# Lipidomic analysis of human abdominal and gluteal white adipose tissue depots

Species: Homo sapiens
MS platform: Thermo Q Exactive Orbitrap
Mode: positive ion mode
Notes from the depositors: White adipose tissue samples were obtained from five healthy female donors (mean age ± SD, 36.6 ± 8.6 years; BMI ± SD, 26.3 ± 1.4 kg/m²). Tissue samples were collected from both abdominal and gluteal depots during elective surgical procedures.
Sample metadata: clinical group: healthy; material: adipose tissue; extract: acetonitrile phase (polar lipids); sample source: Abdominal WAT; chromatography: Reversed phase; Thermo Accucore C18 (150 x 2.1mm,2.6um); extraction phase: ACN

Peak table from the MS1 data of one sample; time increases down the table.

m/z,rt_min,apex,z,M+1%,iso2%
356.280,1.20,1.5e5,-,-,-
263.201,1.20,1.4e5,-,-,-
335.221,1.20,1.3e5,-,-,-
628.552,1.20,1.1e5,-,-,-
323.222,1.20,1.0e5,-,-,-
321.243,1.24,4.8e5,-,-,-
334.142,1.24,4.3e5,-,-,-
375.768,1.24,2.0e5,-,-,-
414.286,1.24,1.8e5,-,-,-
258.279,1.24,1.3e5,-,-,-
464.805,1.24,1.2e5,-,-,-
343.296,1.28,5.1e5,-,-,-
338.247,1.28,4.3e5,-,-,-
286.311,1.28,4.2e5,-,-,-
407.349,1.28,2.7e5,-,-,-
341.269,1.28,1.9e5,-,-,-
570.826,1.28,1.6e5,-,-,-
280.186,1.28,1.4e5,-,-,-
400.307,1.28,6.3e4,-,-,-
328.285,1.32,2.5e5,-,-,-
253.217,1.32,1.7e5,-,-,-
330.301,1.32,1.6e5,-,-,-
305.210,1.32,1.4e5,-,-,-
332.872,1.32,1.2e5,-,-,-
262.889,1.32,1.2e5,-,-,-
285.206,1.32,1.0e5,-,-,-
414.868,1.32,9.1e4,-,-,-
306.243,1.32,7.7e4,-,-,-
414.323,1.32,6.3e4,-,-,-
267.159,1.32,4.6e4,-,-,-
325.201,1.37,5.0e5,-,-,-
253.180,1.37,4.5e5,-,-,-
283.228,1.37,3.0e5,-,-,-
372.137,1.37,3.0e5,-,-,-
469.343,1.37,2.1e5,-,-,-
386.254,1.37,1.1e5,-,-,-
356.244,1.37,8.5e4,-,-,-
790.591,1.37,5.2e4,-,-,-
376.306,1.41,2.6e5,-,-,-
332.280,1.41,2.1e5,-,-,-
360.312,1.41,2.0e5,-,-,-
382.317,1.41,1.8e5,-,-,-
366.301,1.41,1.4e5,-,-,-
251.165,1.41,6.7e4,-,-,-
297.243,1.46,4.0e5,-,-,-
309.207,1.46,3.5e5,-,-,-
358.296,1.46,1.5e5,-,-,-
453.327,1.46,1.2e5,-,-,-
270.244,1.46,1.1e5,-,-,-
278.248,1.46,6.9e4,-,-,-
258.243,1.46,5.3e4,-,-,-
416.302,1.46,4.7e4,-,-,-
345.264,1.46,3.9e4,-,-,-
337.237,1.50,1.6e5,-,-,-
253.163,1.50,1.3e5,-,-,-
336.254,1.50,9.5e4,-,-,-
309.242,1.50,8.6e4,-,-,-
388.306,1.50,5.3e4,-,-,-
326.306,1.50,4.6e4,-,-,-
363.871,1.50,4.4e4,-,-,-
646.381,1.50,4.2e4,-,-,-
291.196,1.55,2.0e5,-,-,-
339.217,1.55,1.0e5,-,-,-
418.881,1.55,9.7e4,-,-,-
254.139,1.55,3.6e4,-,-,-
351.253,1.59,1.3e5,-,-,-
319.225,1.59,1.2e5,-,-,-
304.249,1.59,1.1e5,-,-,-
337.201,1.59,7.1e4,-,-,-
286.275,1.59,6.2e4,-,-,-
499.080,1.59,3.9e4,-,-,-
293.176,1.64,2.9e5,-,-,-
265.217,1.64,2.8e5,-,-,-
312.265,1.64,2.4e5,-,-,-
342.301,1.64,2.2e5,-,-,-
353.269,1.64,1.7e5,-,-,-
294.243,1.64,1.1e5,-,-,-
400.343,1.64,4.8e4,-,-,-
358.152,1.64,4.1e4,-,-,-
345.317,1.68,3.3e5,-,-,-
362.866,1.68,2.0e5,-,-,-
616.178,1.68,1.8e5,-,-,-
398.328,1.68,1.2e5,-,-,-
311.869,1.68,7.8e4,-,-,-
477.097,1.68,7.6e4,-,-,-
520.334,1.68,6.3e4,-,-,-
261.222,1.68,6.2e4,-,-,-
286.949,1.68,5.3e4,-,-,-
261.112,1.68,4.2e4,-,-,-
664.465,1.73,2.7e5,-,-,-
390.322,1.73,9.5e4,-,-,-
314.306,1.73,7.2e4,-,-,-
379.857,1.73,6.5e4,-,-,-
322.186,1.73,6.1e4,-,-,-
291.232,1.73,5.5e4,-,-,-
328.257,1.73,4.7e4,-,-,-
620.439,1.77,3.5e5,-,-,-
302.271,1.77,2.0e5,-,-,-
269.248,1.77,1.8e5,-,-,-
358.332,1.77,9.6e4,-,-,-
277.238,1.77,9.3e4,-,-,-
272.296,1.77,9.2e4,-,-,-
616.465,1.77,6.8e4,-,-,-
323.259,1.77,6.7e4,-,-,-
333.241,1.77,5.7e4,-,-,-
275.259,1.77,4.9e4,-,-,-
435.871,1.77,4.4e4,-,-,-
554.856,1.77,3.9e4,-,-,-
613.348,1.82,4.6e5,-,-,-
576.412,1.82,4.3e5,-,-,-
328.322,1.82,3.7e5,-,-,-
362.327,1.82,1.4e5,-,-,-
542.326,1.82,1.3e5,-,-,-
344.317,1.82,8.9e4,-,-,-
572.437,1.82,8.0e4,-,-,-
282.906,1.82,5.7e4,-,-,-
512.417,1.86,4.9e5,1,34,-
532.386,1.86,4.8e5,-,-,-
314.342,1.86,4.7e5,-,-,-
460.295,1.86,3.8e5,-,-,-
336.312,1.86,3.3e5,-,-,-
380.338,1.86,2.6e5,-,-,-
319.285,1.86,1.8e5,-,-,-
320.257,1.86,1.7e5,-,-,-
280.264,1.86,1.6e5,-,-,-
363.311,1.86,1.3e5,-,-,-
372.312,1.86,1.3e5,-,-,-
528.412,1.86,1.0e5,-,-,-
430.390,1.86,5.4e4,-,-,-
482.857,1.86,5.2e4,-,-,-
548.348,1.90,5.0e5,-,-,-
504.322,1.90,4.6e5,-,-,-
420.385,1.90,3.9e5,-,-,-
424.364,1.90,3.9e5,1,23,-
592.374,1.90,3.8e5,-,-,-
255.232,1.90,2.1e5,-,-,-
415.390,1.90,2.1e5,1,29,-
296.259,1.90,1.7e5,-,-,-
453.347,1.90,1.5e5,-,-,-
350.893,1.90,1.3e5,-,-,-
281.174,1.90,1.2e5,-,-,-
484.386,1.90,1.1e5,-,-,-
518.325,1.90,9.3e4,-,-,-
346.881,1.90,8.9e4,-,-,-
369.301,1.90,7.4e4,-,-,-
280.891,1.90,7.1e4,-,-,-
344.298,1.90,5.5e4,-,-,-
385.813,1.90,3.9e4,-,-,-
520.364,1.95,5.0e5,3,77,-
488.360,1.95,4.9e5,-,-,-
771.528,1.95,4.2e5,-,-,-
535.039,1.95,4.2e5,3,81,-
371.328,1.95,3.9e5,-,-,-
273.186,1.95,3.1e5,-,-,-
793.541,1.95,2.8e5,-,-,-
294.879,1.95,1.6e5,-,-,-
440.360,1.95,1.5e5,-,-,-
316.285,1.95,1.2e5,-,-,-
356.317,1.95,1.1e5,-,-,-
447.845,1.95,5.6e4,-,-,-
376.326,1.95,4.0e4,-,-,-
444.333,1.99,5.1e5,-,-,-
370.296,1.99,1.8e5,-,-,-
441.888,1.99,8.1e4,-,-,-
323.222,1.99,5.1e4,-,-,-
252.218,1.99,4.3e4,-,-,-
491.013,2.04,4.6e5,3,71,-
400.307,2.04,4.0e5,-,-,-
396.333,2.04,2.1e5,-,-,-
277.217,2.04,1.1e5,-,-,-
386.327,2.04,9.1e4,-,-,-
513.096,2.04,4.1e4,-,-,-
356.280,2.08,2.7e5,-,-,-
414.184,2.08,2.1e5,-,-,-
498.401,2.08,1.4e5,-,-,-
468.310,2.08,1.3e5,-,-,-
352.307,2.08,9.4e4,-,-,-
370.129,2.08,7.2e4,-,-,-
420.825,2.08,4.7e4,-,-,-
507.139,2.08,3.5e4,-,-,-
308.280,2.13,3.0e5,-,-,-
316.322,2.13,2.3e5,-,-,-
454.375,2.13,1.4e5,-,-,-
766.533,2.13,1.0e5,-,-,-
370.332,2.13,8.6e4,-,-,-
491.113,2.13,6.7e4,-,-,-
586.453,2.13,5.3e4,-,-,-
527.368,2.13,5.2e4,-,-,-
904.622,2.13,4.1e4,-,-,-
861.600,2.13,3.3e4,-,-,-
305.269,2.17,4.0e5,1,18,-
291.254,2.17,3.8e5,-,-,-
722.507,2.17,3.4e5,-,-,-
322.296,2.17,2.6e5,-,-,-
372.348,2.17,1.4e5,-,-,-
396.276,2.17,1.3e5,-,-,-
372.167,2.17,4.5e4,-,-,-
783.407,2.21,3.2e5,-,-,-
354.337,2.21,2.0e5,1,20,-
568.341,2.21,1.2e5,-,-,-
